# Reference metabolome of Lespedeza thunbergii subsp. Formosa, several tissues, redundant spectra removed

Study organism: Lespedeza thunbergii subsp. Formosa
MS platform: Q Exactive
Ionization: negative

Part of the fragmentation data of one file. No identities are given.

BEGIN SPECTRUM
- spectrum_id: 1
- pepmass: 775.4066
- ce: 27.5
m/e, Rel. Int.
78.9579, 18
79.9563, 27
96.9591, 1000
147.0446, 45
148.0521, 27
159.0445, 72
161.0601, 30
172.0527, 20
173.0603, 109
175.0399, 22
187.0397, 22
187.0763, 28
189.0554, 78
201.0551, 34
209.1183, 35
211.1340, 35
215.0710, 17
216.0790, 119
297.1499, 54
300.1377, 50
318.1479, 19
323.1647, 18
341.1763, 186
342.1798, 20
359.1869, 108
433.2238, 72
757.3992, 24
775.4075, 250
END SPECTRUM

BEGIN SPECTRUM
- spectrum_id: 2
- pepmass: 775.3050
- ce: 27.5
m/e, Rel. Int.
59.0126, 1000
60.0160, 11
69.0335, 11
71.0127, 289
72.9919, 12
73.0284, 289
83.0128, 83
85.0285, 36
89.0234, 115
95.0129, 13
97.0287, 10
101.0235, 260
113.0235, 115
119.0342, 37
125.0237, 26
131.0343, 36
133.0653, 13
143.0343, 30
149.0450, 62
161.0450, 78
203.0560, 15
221.0666, 31
293.0884, 30
303.1456, 12
END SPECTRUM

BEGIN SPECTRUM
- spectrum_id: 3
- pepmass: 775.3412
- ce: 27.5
m/e, Rel. Int.
59.0126, 34
71.0127, 12
121.0289, 20
135.0442, 16
149.0238, 212
152.0109, 43
163.0395, 34
164.0474, 201
169.0500, 21
179.0710, 95
193.0139, 107
208.0376, 345
209.0428, 20
223.0611, 1000
224.0647, 53
385.1147, 309
386.1180, 22
387.1667, 79
END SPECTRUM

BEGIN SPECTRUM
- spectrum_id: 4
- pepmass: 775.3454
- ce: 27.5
m/e, Rel. Int.
78.9580, 17
79.9563, 23
96.9591, 1000
209.1181, 16
453.0947, 11
715.3238, 13
END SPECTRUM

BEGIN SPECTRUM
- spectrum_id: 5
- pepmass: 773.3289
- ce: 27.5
m/e, Rel. Int.
78.9579, 20
79.9563, 26
96.9591, 1000
END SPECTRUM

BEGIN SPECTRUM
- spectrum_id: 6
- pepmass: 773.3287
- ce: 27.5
m/e, Rel. Int.
78.9579, 15
79.9563, 26
96.9591, 1000
END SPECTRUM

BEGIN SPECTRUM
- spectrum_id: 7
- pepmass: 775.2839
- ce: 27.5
m/e, Rel. Int.
58.0048, 47
59.0126, 1000
71.0127, 705
72.9920, 75
73.0283, 25
85.0284, 132
87.0076, 50
89.0234, 770
95.0126, 56
101.0235, 270
113.0236, 276
119.0342, 277
131.0342, 33
137.0231, 23
143.0346, 67
146.0364, 22
149.0449, 37
150.0314, 31
161.0450, 62
165.0550, 22
179.0561, 205
179.0709, 34
181.0502, 32
205.0714, 36
207.0656, 24
416.1484, 47
417.1551, 26
565.2094, 77
END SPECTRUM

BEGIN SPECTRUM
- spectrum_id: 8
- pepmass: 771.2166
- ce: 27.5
m/e, Rel. Int.
59.0127, 55
71.0127, 35
85.0285, 20
89.0234, 14
101.0234, 16
107.0129, 11
113.0236, 18
117.0337, 16
134.0368, 15
225.0551, 11
268.0383, 179
269.0460, 1000
270.0495, 80
281.0462, 31
577.1574, 519
578.1611, 77
667.3917, 33
685.4020, 18
727.4233, 16
771.2140, 74
END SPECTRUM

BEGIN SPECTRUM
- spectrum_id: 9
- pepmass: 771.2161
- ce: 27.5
m/e, Rel. Int.
59.0126, 134
108.0210, 30
117.0338, 142
134.0367, 89
149.0603, 77
175.0029, 38
267.0303, 50
283.0619, 64
293.0463, 387
295.0610, 59
307.0616, 92
308.0682, 48
309.0775, 42
319.0618, 135
321.0772, 34
325.0724, 101
337.0722, 68
349.0725, 59
367.0830, 109
393.0634, 31
413.0680, 99
427.0828, 50
428.0909, 36
443.1161, 75
487.1048, 132
607.1465, 108
753.2039, 40
771.2153, 1000
END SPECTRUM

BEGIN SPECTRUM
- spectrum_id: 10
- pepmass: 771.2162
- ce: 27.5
m/e, Rel. Int.
59.0127, 106
114.0189, 102
117.0338, 140
134.0366, 85
149.0601, 73
175.0033, 45
232.0617, 95
264.0882, 38
267.0302, 51
283.0618, 54
293.0464, 355
294.0496, 40
295.0614, 46
307.0619, 87
308.0691, 44
319.0615, 124
325.0726, 95
337.0728, 56
349.0721, 66
367.0833, 107
413.0668, 103
427.0825, 41
428.0909, 36
443.1172, 62
487.1044, 125
607.1473, 114
753.2063, 42
771.2155, 1000
END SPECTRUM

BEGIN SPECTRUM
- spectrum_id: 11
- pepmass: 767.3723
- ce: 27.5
m/e, Rel. Int.
60.9919, 177
87.0077, 11
88.0029, 33
88.9870, 1000
89.0233, 89
89.9903, 11
END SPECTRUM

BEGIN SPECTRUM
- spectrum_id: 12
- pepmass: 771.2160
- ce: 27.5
m/e, Rel. Int.
59.0127, 659
71.0127, 115
85.0286, 86
101.0235, 71
108.0208, 87
113.0235, 68
117.0338, 143
149.0602, 238
267.0300, 67
293.0463, 346
295.0617, 57
306.0537, 104
307.0612, 59
319.0620, 144
325.0720, 90
337.0722, 62
367.0828, 65
413.0667, 195
443.1153, 493
444.1188, 66
461.1255, 56
487.1048, 569
488.1082, 77
607.1461, 128
651.1735, 70
667.3926, 105
685.3982, 64
771.2148, 1000
END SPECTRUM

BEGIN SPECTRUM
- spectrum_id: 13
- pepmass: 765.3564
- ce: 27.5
m/e, Rel. Int.
59.0125, 11
60.9919, 174
87.0077, 61
88.0030, 57
88.9870, 1000
89.0233, 367
89.9902, 10
277.2178, 15
397.1365, 31
END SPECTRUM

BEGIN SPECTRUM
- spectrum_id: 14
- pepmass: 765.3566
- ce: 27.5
m/e, Rel. Int.
60.9919, 155
87.0078, 33
88.0030, 42
88.9870, 1000
89.0234, 198
277.2188, 11
397.1364, 18
END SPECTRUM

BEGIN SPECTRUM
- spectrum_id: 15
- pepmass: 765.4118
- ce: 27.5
m/e, Rel. Int.
63.9613, 5
71.0127, 44
73.0281, 7
78.9849, 39
79.9563, 55
80.9641, 378
85.0284, 12
87.0078, 10
94.9798, 86
97.0284, 7
101.0233, 13
106.9800, 20
122.9749, 22
125.0233, 24
127.0393, 8
134.9750, 26
136.9913, 10
146.9754, 6
148.9907, 46
152.9859, 57
164.9859, 95
183.1387, 21
206.9977, 24
225.0076, 185
255.2325, 8
509.1720, 14
537.2758, 12
765.4116, 1000
END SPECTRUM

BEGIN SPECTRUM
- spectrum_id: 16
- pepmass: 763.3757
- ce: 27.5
m/e, Rel. Int.
59.0126, 11
61.9872, 17
84.9501, 11
87.0077, 1000
88.0030, 93
88.0111, 13
277.2188, 12
397.1354, 25
END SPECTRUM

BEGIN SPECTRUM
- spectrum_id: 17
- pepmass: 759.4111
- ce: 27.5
m/e, Rel. Int.
59.0127, 23
68.9453, 14
71.0125, 23
82.8735, 12
101.0235, 24
137.8972, 13
209.1183, 669
210.1219, 48
227.1293, 173
235.0825, 110
253.0930, 103
277.2180, 1000
278.2218, 90
392.8493, 16
444.2843, 15
513.3071, 51
704.0338, 18
759.4095, 277
END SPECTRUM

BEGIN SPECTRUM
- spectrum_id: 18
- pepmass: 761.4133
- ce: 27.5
m/e, Rel. Int.
59.0128, 73
71.0127, 161
73.0284, 49
83.0125, 15
85.0283, 80
87.0075, 27
101.0235, 59
113.0237, 64
131.0340, 20
132.0571, 27
133.0652, 1000
134.0682, 39
143.0345, 34
161.0450, 83
185.8438, 12
205.0709, 24
277.2181, 520
278.2213, 46
295.1187, 14
335.1692, 16
441.1775, 436
442.1798, 46
677.8484, 14
701.3936, 54
702.4045, 19
END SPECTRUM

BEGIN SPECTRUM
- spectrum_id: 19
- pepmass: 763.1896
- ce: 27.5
m/e, Rel. Int.
59.0126, 36
97.0286, 82
99.0078, 75
139.0395, 332
159.0448, 40
165.0190, 48
183.1385, 47
215.0714, 220
301.1657, 35
317.0467, 73
319.0619, 42
319.0987, 99
331.0622, 35
332.0695, 95
335.0933, 301
337.1092, 213
345.0809, 90
350.0795, 63
355.0966, 42
357.0773, 160
358.0848, 53
373.1084, 312
374.1121, 44
391.1198, 1000
392.1227, 123
417.0981, 42
435.1093, 688
436.1126, 91
END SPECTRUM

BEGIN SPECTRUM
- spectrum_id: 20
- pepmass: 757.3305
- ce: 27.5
m/e, Rel. Int.
59.0127, 78
71.0127, 63
89.0234, 32
101.0235, 31
147.0445, 132
148.0526, 56
159.0446, 148
161.0602, 60
172.0526, 41
173.0603, 258
174.0675, 34
175.0396, 52
187.0398, 50
187.0761, 62
189.0555, 140
201.0558, 76
211.1341, 127
216.0792, 333
285.1506, 31
297.1503, 153
300.1371, 101
315.1606, 49
318.1479, 56
323.1656, 45
341.1762, 470
342.1793, 61
359.1870, 243
757.3302, 1000
END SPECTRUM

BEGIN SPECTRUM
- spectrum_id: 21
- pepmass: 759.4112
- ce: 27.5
m/e, Rel. Int.
64.9156, 12
71.0125, 18
83.0489, 14
98.1082, 12
163.1124, 19
165.1282, 15
177.1144, 13
188.8205, 12
209.1183, 1000
210.1220, 42
227.1290, 216
235.0827, 22
236.8107, 13
253.0930, 82
277.2179, 559
278.2209, 34
330.2629, 14
445.2073, 74
463.2239, 15
513.3007, 18
537.5953, 15
641.3064, 15
759.4096, 243
END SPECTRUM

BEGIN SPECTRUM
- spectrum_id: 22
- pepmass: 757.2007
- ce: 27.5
m/e, Rel. Int.
59.0127, 100
71.0127, 46
85.0283, 47
96.9590, 29
109.0286, 41
121.0285, 33
149.0238, 30
150.0315, 31
213.0553, 35
227.0351, 31
241.0499, 40
253.0506, 30
255.0676, 56
257.0088, 41
269.0451, 33
281.0457, 32
283.0612, 47
285.0401, 30
293.0458, 30
299.0561, 82
311.0574, 33
327.0511, 29
379.0459, 31
407.0416, 67
408.0465, 36
448.0810, 440
449.0872, 140
757.1992, 1000
END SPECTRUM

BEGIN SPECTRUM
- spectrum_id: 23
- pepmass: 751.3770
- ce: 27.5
m/e, Rel. Int.
59.0126, 12
71.0126, 10
72.9919, 38
75.0076, 1000
76.0110, 11
89.0235, 10
101.0234, 11
277.2180, 35
397.1360, 72
415.1467, 24
END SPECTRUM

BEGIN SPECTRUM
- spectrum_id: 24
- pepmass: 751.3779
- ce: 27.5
m/e, Rel. Int.
59.0127, 418
71.0127, 315
72.9919, 27
73.0284, 53
83.0127, 32
85.0285, 64
87.0078, 72
89.0234, 246
97.0284, 54
101.0235, 238
113.0236, 112
119.0342, 69
125.0238, 97
143.0346, 41
161.0448, 51
179.0556, 46
223.1705, 27
235.0826, 99
235.1707, 169
275.2023, 173
287.0777, 29
293.2130, 761
294.2163, 64
305.0889, 36
397.1360, 1000
398.1399, 60
415.1467, 435
416.1516, 39
END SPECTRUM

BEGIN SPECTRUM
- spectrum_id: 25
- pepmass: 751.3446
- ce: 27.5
m/e, Rel. Int.
78.9579, 20
79.9562, 28
96.9591, 1000
453.0938, 10
END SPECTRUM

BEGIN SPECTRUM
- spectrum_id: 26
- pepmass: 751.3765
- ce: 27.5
m/e, Rel. Int.
59.0127, 14
71.0126, 12
72.9920, 38
75.0076, 1000
89.0235, 11
277.2177, 29
397.1361, 70
415.1467, 22
END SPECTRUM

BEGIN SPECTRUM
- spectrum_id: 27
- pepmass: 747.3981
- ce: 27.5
m/e, Rel. Int.
59.0127, 187
69.0334, 43
71.0127, 313
73.0284, 72
81.0335, 15
83.0126, 21
85.0285, 42
87.0076, 13
89.0234, 50
97.0285, 65
101.0235, 59
113.0236, 65
125.0237, 359
131.0342, 44
133.0652, 94
143.0342, 19
273.2228, 39
275.0775, 27
277.2178, 1000
278.2214, 97
291.2337, 229
292.2372, 24
301.2180, 152
302.2215, 16
319.2284, 173
320.2312, 18
331.2281, 22
349.2392, 35
END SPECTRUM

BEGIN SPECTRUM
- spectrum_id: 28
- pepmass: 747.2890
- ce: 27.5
m/e, Rel. Int.
58.0048, 51
59.0126, 1000
71.0127, 735
72.9920, 72
85.0284, 126
87.0079, 39
89.0234, 861
95.0128, 41
101.0235, 431
113.0236, 284
119.0342, 396
121.0286, 42
122.0365, 87
131.0343, 50
143.0343, 81
149.0238, 159
150.0318, 513
161.0451, 76
165.0553, 380
179.0559, 181
180.0426, 33
195.0661, 275
341.1037, 179
356.1271, 82
371.1505, 274
372.1540, 34
519.2034, 127
747.2875, 78
END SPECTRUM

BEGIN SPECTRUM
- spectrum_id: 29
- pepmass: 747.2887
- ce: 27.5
m/e, Rel. Int.
59.0126, 239
71.0127, 194
85.0285, 69
89.0234, 124
93.0335, 47
101.0234, 134
113.0235, 66
119.0341, 65
121.0287, 78
122.0366, 141
149.0238, 264
150.0316, 1000
151.0364, 46
164.0474, 56
165.0552, 867
179.0556, 39
180.0426, 74
195.0661, 324
359.1509, 63
371.1520, 44
521.2036, 130
533.2039, 151
537.2134, 62
585.2358, 48
681.2572, 120
699.2671, 476
700.2709, 110
747.2899, 292
END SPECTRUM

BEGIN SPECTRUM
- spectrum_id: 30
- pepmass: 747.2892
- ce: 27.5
m/e, Rel. Int.
58.0049, 50
59.0126, 1000
71.0127, 739
72.9920, 54
85.0284, 120
87.0076, 52
89.0234, 808
95.0130, 41
101.0235, 381
113.0236, 286
119.0341, 354
122.0367, 98
131.0344, 47
143.0345, 79
149.0239, 158
149.0444, 33
150.0317, 662
161.0450, 73
165.0552, 514
179.0558, 198
180.0426, 37
195.0660, 308
298.0851, 31
325.1098, 32
341.1032, 222
356.1268, 83
371.1507, 327
372.1523, 35
END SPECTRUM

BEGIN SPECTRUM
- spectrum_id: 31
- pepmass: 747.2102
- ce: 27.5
m/e, Rel. Int.
59.0125, 76
61.9869, 53
139.0393, 68
177.0187, 88
189.0191, 61
191.0349, 86
213.0555, 46
219.0297, 126
257.0815, 48
291.1035, 62
313.0718, 57
319.0978, 313
320.1039, 91
333.0416, 133
336.0998, 59
337.1089, 801
338.1126, 86
343.0838, 55
345.0796, 52
347.0549, 147
362.0791, 60
375.1238, 47
403.1194, 77
405.1351, 201
433.1286, 54
711.1906, 73
729.1993, 70
747.2097, 1000
END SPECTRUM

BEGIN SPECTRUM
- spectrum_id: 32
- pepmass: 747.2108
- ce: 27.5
m/e, Rel. Int.
59.0126, 72
61.9870, 52
70.0179, 82
96.9591, 67
108.0208, 57
177.0191, 85
189.0185, 89
191.0341, 50
219.0296, 55
257.0822, 151
291.1040, 68
313.0740, 93
319.0623, 43
319.0978, 361
320.1032, 66
333.0415, 105
336.0994, 66
337.1089, 871
338.1126, 64
341.0656, 43
347.0575, 91
403.1179, 59
405.1361, 198
433.1305, 440
434.1320, 74
703.2197, 193
729.1953, 88
747.2099, 1000
END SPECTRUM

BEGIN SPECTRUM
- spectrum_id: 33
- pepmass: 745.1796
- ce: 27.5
m/e, Rel. Int.
59.0127, 124
61.9873, 48
71.0126, 51
107.0129, 52
125.0237, 51
137.0237, 36
151.0033, 157
169.0139, 43
177.0189, 48
178.9982, 215
193.0145, 71
205.0143, 389
231.0299, 169
333.0412, 175
336.0656, 50
337.1086, 89
347.0570, 114
348.0647, 55
362.0785, 65
377.1044, 91
389.1051, 190
403.1209, 72
407.0792, 72
565.1152, 369
566.1186, 79
583.1258, 1000
584.1294, 159
745.1790, 167
END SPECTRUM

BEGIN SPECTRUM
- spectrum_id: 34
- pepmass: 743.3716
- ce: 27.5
m/e, Rel. Int.
60.9919, 160
87.0078, 26
88.0030, 52
88.9869, 1000
89.0233, 191
397.1351, 21
END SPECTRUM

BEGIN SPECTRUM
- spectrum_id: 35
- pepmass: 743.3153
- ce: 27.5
m/e, Rel. Int.
57.0333, 10
59.0126, 1000
60.0160, 10
71.0127, 109
73.0283, 38
83.0128, 18
85.0285, 54
89.0234, 12
99.0077, 16
101.0235, 90
113.0236, 48
153.0917, 20
159.0296, 11
161.0450, 59
225.1499, 37
269.1037, 107
311.1144, 117
387.2030, 35
END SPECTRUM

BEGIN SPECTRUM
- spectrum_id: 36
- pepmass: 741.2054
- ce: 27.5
m/e, Rel. Int.
59.0127, 202
71.0127, 100
85.0283, 93
89.0232, 78
93.0337, 86
101.0234, 61
113.0234, 61
117.0338, 135
119.0495, 206
150.0316, 103
151.0391, 72
165.0554, 87
205.0501, 77
241.0503, 76
253.0504, 91
256.0741, 66
271.0972, 121
293.0465, 321
295.0614, 167
307.0621, 62
319.0616, 155
337.0717, 121
367.0807, 66
413.1053, 105
457.0930, 159
577.1387, 128
621.1655, 72
741.2025, 1000
END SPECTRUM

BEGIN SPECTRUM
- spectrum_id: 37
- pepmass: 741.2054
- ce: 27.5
m/e, Rel. Int.
59.0127, 202
71.0127, 100
85.0283, 93
89.0232, 78
93.0337, 86
101.0234, 61
113.0234, 61
117.0338, 135
119.0495, 206
150.0316, 103
151.0391, 72
165.0554, 87
205.0501, 77
241.0503, 76
253.0504, 91
256.0741, 66
271.0972, 121
293.0465, 321
295.0614, 167
307.0621, 62
319.0616, 155
337.0717, 121
367.0807, 66
413.1053, 105
457.0930, 159
577.1387, 128
621.1655, 72
741.2025, 1000
END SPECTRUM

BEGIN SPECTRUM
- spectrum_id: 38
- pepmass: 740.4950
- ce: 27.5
m/e, Rel. Int.
61.9872, 1000
679.5067, 13
680.5079, 47
740.4958, 25
END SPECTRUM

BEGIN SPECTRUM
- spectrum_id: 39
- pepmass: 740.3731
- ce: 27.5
m/e, Rel. Int.
61.9872, 1000
209.1181, 10
END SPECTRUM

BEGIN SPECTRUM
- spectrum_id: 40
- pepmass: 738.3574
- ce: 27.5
m/e, Rel. Int.
61.9872, 1000
399.1412, 10
END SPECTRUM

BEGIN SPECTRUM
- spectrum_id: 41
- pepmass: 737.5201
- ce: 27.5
m/e, Rel. Int.
59.0126, 132
81.0335, 35
83.0491, 109
224.1769, 17
225.1608, 108
367.2712, 12
450.3469, 11
451.3298, 72
659.4860, 18
677.4981, 1000
678.5013, 216
END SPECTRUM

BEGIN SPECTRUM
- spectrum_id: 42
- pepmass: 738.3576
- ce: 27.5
m/e, Rel. Int.
61.9872, 1000
399.1405, 10
END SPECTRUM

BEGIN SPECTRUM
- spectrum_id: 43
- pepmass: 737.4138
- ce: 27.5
m/e, Rel. Int.
57.0332, 20
59.0126, 109
61.9871, 66
71.0127, 127
72.9919, 60
75.0075, 122
85.0285, 156
87.0077, 53
88.9868, 19
89.0232, 28
95.0126, 32
99.0077, 95
113.0236, 107
165.1276, 51
183.1388, 758
184.1427, 23
227.1296, 44
238.9824, 22
277.2179, 278
278.2218, 28
675.4128, 63
676.4116, 26
719.4139, 31
737.4139, 1000
END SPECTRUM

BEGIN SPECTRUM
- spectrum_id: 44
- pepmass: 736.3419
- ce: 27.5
m/e, Rel. Int.
61.9872, 1000
END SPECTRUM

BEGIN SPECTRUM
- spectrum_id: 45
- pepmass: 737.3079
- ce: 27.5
m/e, Rel. Int.
59.0126, 134
61.9873, 49
63.9610, 19
71.0127, 112
73.0283, 32
78.9848, 79
79.9562, 126
80.9641, 851
85.0285, 38
87.0078, 42
94.9799, 184
96.9591, 125
101.0236, 55
106.9798, 42
113.0235, 25
122.9752, 39
125.0235, 45
134.9752, 55
136.9906, 22
148.9910, 77
152.9858, 73
164.9859, 163
183.1387, 79
206.9965, 31
225.0076, 311
509.1710, 35
693.4182, 31
737.3071, 1000
END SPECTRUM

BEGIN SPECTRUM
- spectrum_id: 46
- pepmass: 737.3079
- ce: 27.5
m/e, Rel. Int.
59.0127, 27
63.9613, 11
71.0127, 82
73.0284, 22
78.9848, 61
79.9562, 113
80.9641, 725
81.0334, 11
85.0284, 24
87.0078, 24
94.9798, 155
96.9591, 22
97.0287, 16
99.0077, 10
101.0234, 31
106.9800, 32
122.9750, 39
125.0236, 32
134.9751, 48
136.9911, 19
148.9907, 66
152.9858, 67
164.9858, 152
183.1387, 81
206.9964, 34
225.0074, 272
509.1726, 42
737.3074, 1000
END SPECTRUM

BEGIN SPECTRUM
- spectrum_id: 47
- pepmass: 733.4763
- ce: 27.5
m/e, Rel. Int.
165.1280, 191
166.1317, 10
183.1387, 844
184.1421, 41
209.1183, 15
227.1289, 1000
228.1323, 53
END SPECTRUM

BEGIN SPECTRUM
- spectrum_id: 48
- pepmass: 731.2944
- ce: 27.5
m/e, Rel. Int.
59.0127, 302
71.0127, 91
85.0285, 67
89.0235, 62
93.0337, 53
101.0235, 63
103.0391, 52
121.0288, 110
122.0367, 155
133.0288, 48
134.0368, 83
135.0446, 50
149.0239, 302
149.0602, 103
150.0317, 1000
151.0353, 47
164.0476, 65
165.0553, 737
180.0425, 62
195.0662, 320
205.0505, 51
220.0740, 55
371.1508, 258
535.2198, 213
537.2144, 74
683.2725, 899
684.2767, 206
731.2943, 221
END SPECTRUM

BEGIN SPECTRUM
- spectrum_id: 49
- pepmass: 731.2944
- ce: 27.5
m/e, Rel. Int.
59.0127, 302
71.0127, 91
85.0285, 67
89.0235, 62
93.0337, 53
101.0235, 63
103.0391, 52
121.0288, 110
122.0367, 155
133.0288, 48
134.0368, 83
135.0446, 50
149.0239, 302
149.0602, 103
150.0317, 1000
151.0353, 47
164.0476, 65
165.0553, 737
180.0425, 62
195.0662, 320
205.0505, 51
220.0740, 55
371.1508, 258
535.2198, 213
537.2144, 74
683.2725, 899
684.2767, 206
731.2943, 221
END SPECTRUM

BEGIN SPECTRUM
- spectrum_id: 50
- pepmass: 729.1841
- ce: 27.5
m/e, Rel. Int.
59.0126, 87
107.0131, 42
125.0236, 121
151.0033, 98
177.0190, 53
190.0269, 98
191.0347, 383
201.0554, 55
229.0143, 115
230.0214, 40
319.0979, 184
335.0562, 36
335.0898, 40
337.1088, 684
338.1127, 81
348.0644, 50
349.0721, 47
375.0882, 240
389.1063, 48
390.0725, 37
391.0831, 173
392.0805, 43
393.0835, 98
397.1101, 69
549.1202, 90
567.1308, 1000
568.1346, 178
729.1840, 701
END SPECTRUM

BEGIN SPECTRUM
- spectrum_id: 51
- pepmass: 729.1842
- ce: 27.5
m/e, Rel. Int.
107.0129, 73
125.0239, 55
151.0031, 215
178.9983, 220
193.0142, 84
205.0140, 285
231.0300, 324
305.0457, 44
319.0617, 46
333.0415, 227
334.0461, 46
335.0935, 57
336.0638, 48
337.1086, 94
347.0564, 141
348.0644, 64
362.0803, 86
377.1035, 78
389.1048, 240
403.1196, 92
407.0783, 87
413.1046, 66
524.0757, 55
565.1152, 650
566.1190, 104
583.1259, 1000
584.1292, 201
729.1844, 231
END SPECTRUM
